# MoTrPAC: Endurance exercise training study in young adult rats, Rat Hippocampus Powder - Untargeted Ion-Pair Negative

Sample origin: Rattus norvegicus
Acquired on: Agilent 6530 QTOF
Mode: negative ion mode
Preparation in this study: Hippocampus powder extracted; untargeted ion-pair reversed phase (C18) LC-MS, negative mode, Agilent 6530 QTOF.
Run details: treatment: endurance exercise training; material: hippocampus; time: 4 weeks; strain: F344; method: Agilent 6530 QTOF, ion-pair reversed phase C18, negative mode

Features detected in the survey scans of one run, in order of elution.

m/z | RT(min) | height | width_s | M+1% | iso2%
602.999 | 7.37 | 1.4e3 | 9 | - | -
523.996 | 7.37 | 1.2e3 | 11 | - | -
404.048 | 7.39 | 2.3e3 | 11 | - | -
426.030 | 7.39 | 2.3e3 | 11 | 30 | -
119.948 | 7.39 | 2.0e3 | 12 | - | -
173.010 | 7.39 | 2.0e3 | 8 | - | -
927.104 | 7.39 | 1.2e3 | 7 | - | -
505.000 | 7.40 | 3.3e3 | 11 | 25 | -
508.032 | 7.40 | 2.0e3 | 10 | - | -
580.984 | 7.40 | 1.4e3 | 10 | - | -
469.030 | 7.40 | 1.3e3 | 10 | - | -
498.986 | 7.42 | 1.6e3 | 12 | - | -
502.017 | 7.42 | 1.5e3 | 11 | - | -
1037.937 | 7.42 | 1.3e3 | 22 | - | -
299.006 | 7.42 | 1.1e3 | 32 | - | -
171.986 | 7.44 | 1.5e3 | 17 | - | -
141.018 | 7.44 | 1.5e3 | 8 | - | -
590.034 | 7.44 | 1.1e3 | 10 | - | -
116.929 | 7.45 | 3.9e3 | 33 | - | -
572.991 | 7.47 | 1.6e3 | 18 | - | -
497.001 | 7.47 | 1.5e3 | 20 | - | -
654.990 | 7.47 | 1.2e3 | 5 | - | -
187.982 | 7.49 | 2.9e3 | 8 | - | -
552.064 | 7.49 | 2.1e3 | 8 | - | -
601.108 | 7.49 | 1.9e3 | 6 | - | -
574.043 | 7.49 | 1.8e3 | 8 | - | -
355.005 | 7.49 | 1.6e3 | 4 | - | -
892.121 | 7.49 | 1.2e3 | 8 | - | -
481.007 | 7.50 | 3.2e3 | 5 | - | -
103.004 | 7.50 | 2.7e3 | 6 | - | -
459.030 | 7.50 | 2.0e3 | 9 | - | -
606.991 | 7.50 | 1.8e3 | 10 | - | -
914.101 | 7.50 | 1.2e3 | 8 | - | -
281.081 | 7.50 | 1.2e3 | 10 | - | -
568.975 | 7.50 | 1.1e3 | 12 | - | -
229.012 | 7.52 | 3.3e3 | 15 | - | -
1024.005 | 7.52 | 2.0e3 | 7 | - | -
578.999 | 7.52 | 1.7e3 | 14 | - | -
550.112 | 7.52 | 1.5e3 | 7 | - | -
465.003 | 7.52 | 1.4e3 | 5 | - | -
602.109 | 7.52 | 1.4e3 | 9 | - | -
548.991 | 7.52 | 1.4e3 | 9 | - | -
350.110 | 7.53 | 3.9e3 | 6 | - | -
580.128 | 7.53 | 1.4e3 | 8 | - | -
320.092 | 7.53 | 1.2e3 | 9 | - | -
534.987 | 7.53 | 1.2e3 | 4 | - | -
490.988 | 7.55 | 1.6e3 | 12 | - | -
556.977 | 7.55 | 1.1e3 | 8 | - | -
432.110 | 7.57 | 1.5e3 | 5 | - | -
99.926 | 7.57 | 1.2e3 | 12 | - | -
415.002 | 7.57 | 1.1e3 | 13 | - | -
497.006 | 7.58 | 1.7e3 | 8 | - | -
87.010 | 7.58 | 1.3e3 | 11 | - | -
580.992 | 7.58 | 1.3e3 | 8 | - | -
374.993 | 7.60 | 1.7e3 | 7 | - | -
489.040 | 7.60 | 1.7e3 | 9 | - | -
456.997 | 7.60 | 1.7e3 | 11 | - | -
533.002 | 7.60 | 1.3e3 | 13 | - | -
381.009 | 7.62 | 2.0e3 | 15 | - | -
132.924 | 7.62 | 1.6e3 | 17 | - | -
221.030 | 7.62 | 1.6e3 | 9 | - | -
143.992 | 7.62 | 1.2e3 | 10 | - | -
609.007 | 7.62 | 1.2e3 | 12 | - | -
463.012 | 7.63 | 2.4e3 | 19 | - | -
115.921 | 7.63 | 1.8e3 | 13 | - | -
522.962 | 7.63 | 1.3e3 | 10 | - | -
423.000 | 7.65 | 2.7e3 | 10 | - | -
387.025 | 7.65 | 1.8e3 | 9 | - | -
454.173 | 7.65 | 1.4e3 | 15 | - | -
594.975 | 7.65 | 1.1e3 | 12 | - | -
59.015 | 7.67 | 3.5e3 | 18 | - | -
480.984 | 7.67 | 2.6e3 | 8 | - | -
214.182 | 7.67 | 2.2e3 | 18 | - | -
622.117 | 7.67 | 2.1e3 | 4 | - | -
119.947 | 7.67 | 1.5e3 | 14 | - | -
296.184 | 7.67 | 1.3e3 | 18 | - | -
604.971 | 7.67 | 1.3e3 | 8 | - | -
558.070 | 7.67 | 1.1e3 | 8 | - | -
608.116 | 7.68 | 3.6e3 | 7 | 31 | -
498.051 | 7.68 | 3.4e3 | 7 | - | -
476.068 | 7.68 | 3.3e3 | 6 | - | -
463.076 | 7.68 | 3.1e3 | 6 | - | -
630.098 | 7.68 | 2.4e3 | 4 | - | -
779.183 | 7.68 | 2.3e3 | 4 | 62 | -
564.084 | 7.68 | 2.2e3 | 6 | - | -
485.057 | 7.68 | 1.9e3 | 9 | - | -
587.005 | 7.68 | 1.9e3 | 11 | - | -
580.983 | 7.68 | 1.8e3 | 8 | - | -
511.226 | 7.68 | 1.5e3 | 6 | - | -
801.164 | 7.68 | 1.4e3 | 7 | - | -
823.146 | 7.68 | 1.4e3 | 4 | - | -
571.030 | 7.68 | 1.4e3 | 8 | - | -
580.053 | 7.68 | 1.2e3 | 8 | - | -
555.032 | 7.68 | 1.2e3 | 8 | - | -
682.136 | 7.70 | 5.1e3 | 6 | 33 | -
303.032 | 7.70 | 4.0e3 | 6 | - | -
682.089 | 7.70 | 3.2e3 | 7 | - | -
726.100 | 7.70 | 2.2e3 | 6 | - | -
986.128 | 7.70 | 1.9e3 | 7 | - | -
748.084 | 7.70 | 1.7e3 | 6 | - | -
757.202 | 7.70 | 1.6e3 | 5 | - | -
629.048 | 7.70 | 1.6e3 | 6 | - | -
1052.947 | 7.70 | 1.5e3 | 27 | 44 | -
426.025 | 7.70 | 1.4e3 | 12 | - | -
566.094 | 7.70 | 1.3e3 | 7 | - | -
607.025 | 7.72 | 4.4e3 | 8 | - | -
478.023 | 7.72 | 2.7e3 | 8 | - | -
511.022 | 7.72 | 2.7e3 | 18 | - | -
489.034 | 7.72 | 2.4e3 | 9 | - | -
964.140 | 7.72 | 2.2e3 | 5 | - | -
358.948 | 7.72 | 2.1e3 | 10 | - | -
982.019 | 7.72 | 1.9e3 | 40 | - | -
498.984 | 7.72 | 1.8e3 | 17 | - | -
1008.110 | 7.72 | 1.6e3 | 6 | - | -
407.025 | 7.72 | 1.6e3 | 5 | - | -
651.037 | 7.72 | 1.5e3 | 11 | - | -
521.051 | 7.72 | 1.4e3 | 7 | - | -
622.989 | 7.72 | 1.2e3 | 10 | - | -
676.076 | 7.72 | 1.2e3 | 5 | - | -
704.994 | 7.72 | 1.2e3 | 8 | - | -
481.056 | 7.72 | 1.2e3 | 13 | - | -
698.058 | 7.72 | 1.2e3 | 6 | - | -
372.170 | 7.72 | 1.1e3 | 20 | - | -
565.006 | 7.72 | 1.1e3 | 6 | - | -
363.007 | 7.73 | 4.9e3 | 8 | - | -
563.013 | 7.73 | 2.9e3 | 6 | - | -
445.010 | 7.73 | 2.9e3 | 12 | - | -
520.996 | 7.73 | 2.8e3 | 13 | - | -
527.011 | 7.73 | 2.7e3 | 8 | - | -
563.061 | 7.73 | 2.5e3 | 7 | - | -
920.138 | 7.73 | 2.3e3 | 7 | 47 | 35
889.037 | 7.73 | 2.3e3 | 6 | - | -
801.063 | 7.73 | 2.2e3 | 6 | - | -
867.057 | 7.73 | 2.0e3 | 7 | 53 | -
578.196 | 7.73 | 1.8e3 | 8 | - | -
356.992 | 7.73 | 1.8e3 | 6 | - | -
942.121 | 7.73 | 1.7e3 | 8 | - | -
496.192 | 7.73 | 1.6e3 | 10 | - | -
422.995 | 7.73 | 1.5e3 | 8 | - | -
341.026 | 7.73 | 1.4e3 | 18 | - | -
1171.054 | 7.73 | 1.3e3 | 8 | - | -
639.001 | 7.73 | 1.2e3 | 7 | - | -
478.948 | 7.73 | 1.1e3 | 7 | - | -
438.993 | 7.75 | 3.6e3 | 8 | - | -
823.043 | 7.75 | 2.3e3 | 7 | 31 | -
602.999 | 7.75 | 2.0e3 | 14 | - | -
609.015 | 7.75 | 1.6e3 | 9 | - | -
417.012 | 7.75 | 1.2e3 | 6 | - | -
429.021 | 7.77 | 5.1e3 | 7 | - | -
451.002 | 7.77 | 3.4e3 | 7 | - | -
423.026 | 7.77 | 2.2e3 | 12 | - | -
570.077 | 7.77 | 2.1e3 | 8 | - | -
1015.022 | 7.77 | 1.5e3 | 4 | - | -
343.998 | 7.77 | 1.4e3 | 7 | - | -
548.095 | 7.78 | 3.9e3 | 7 | 31 | -
592.058 | 7.78 | 1.1e3 | 7 | - | -
268.916 | 7.80 | 3.1e3 | 12 | - | -
96.970 | 7.80 | 1.5e3 | 12 | - | -
338.989 | 7.80 | 1.5e3 | 7 | - | -
535.981 | 7.80 | 1.1e3 | 5 | - | -
168.991 | 7.82 | 1.5e3 | 12 | - | -
621.003 | 7.82 | 1.3e3 | 8 | - | -
865.070 | 7.83 | 1.9e3 | 5 | 34 | -
887.049 | 7.83 | 1.6e3 | 8 | - | -
775.037 | 7.83 | 1.5e3 | 9 | - | -
724.117 | 7.83 | 1.3e3 | 7 | - | -
702.135 | 7.85 | 3.3e3 | 6 | 36 | -
511.036 | 7.85 | 2.3e3 | 6 | - | -
706.993 | 7.85 | 2.2e3 | 8 | - | -
1121.056 | 7.85 | 2.0e3 | 6 | - | -
481.018 | 7.85 | 2.0e3 | 8 | - | -
797.021 | 7.85 | 1.8e3 | 6 | - | -
627.023 | 7.85 | 1.7e3 | 8 | - | -
1036.040 | 7.85 | 1.4e3 | 7 | - | -
1189.098 | 7.85 | 1.2e3 | 6 | - | -
691.028 | 7.87 | 4.9e3 | 7 | 24 | -
861.026 | 7.87 | 4.7e3 | 7 | 40 | 26
427.014 | 7.87 | 4.1e3 | 9 | - | -
405.032 | 7.87 | 3.2e3 | 8 | - | -
503.000 | 7.87 | 3.0e3 | 8 | 31 | -
553.046 | 7.87 | 3.0e3 | 6 | - | -
423.969 | 7.87 | 3.0e3 | 6 | - | -
1163.079 | 7.87 | 2.6e3 | 6 | 39 | -
627.067 | 7.87 | 2.1e3 | 7 | 31 | -
685.011 | 7.87 | 2.1e3 | 9 | - | -
471.040 | 7.87 | 2.1e3 | 7 | - | -
438.972 | 7.87 | 2.0e3 | 6 | - | -
505.974 | 7.87 | 1.6e3 | 7 | - | -
442.987 | 7.87 | 1.6e3 | 5 | - | -
302.004 | 7.87 | 1.6e3 | 8 | - | -
776.013 | 7.87 | 1.6e3 | 6 | - | -
536.990 | 7.87 | 1.4e3 | 8 | - | -
1143.040 | 7.87 | 1.1e3 | 16 | - | -
1049.021 | 7.87 | 1.1e3 | 8 | - | -
1099.068 | 7.87 | 1.1e3 | 6 | - | -
648.999 | 7.87 | 1.1e3 | 9 | - | -
429.988 | 7.88 | 3.4e3 | 8 | - | -
1185.057 | 7.88 | 3.0e3 | 6 | 40 | -
1009.047 | 7.88 | 2.7e3 | 7 | - | -
789.003 | 7.88 | 2.5e3 | 7 | - | -
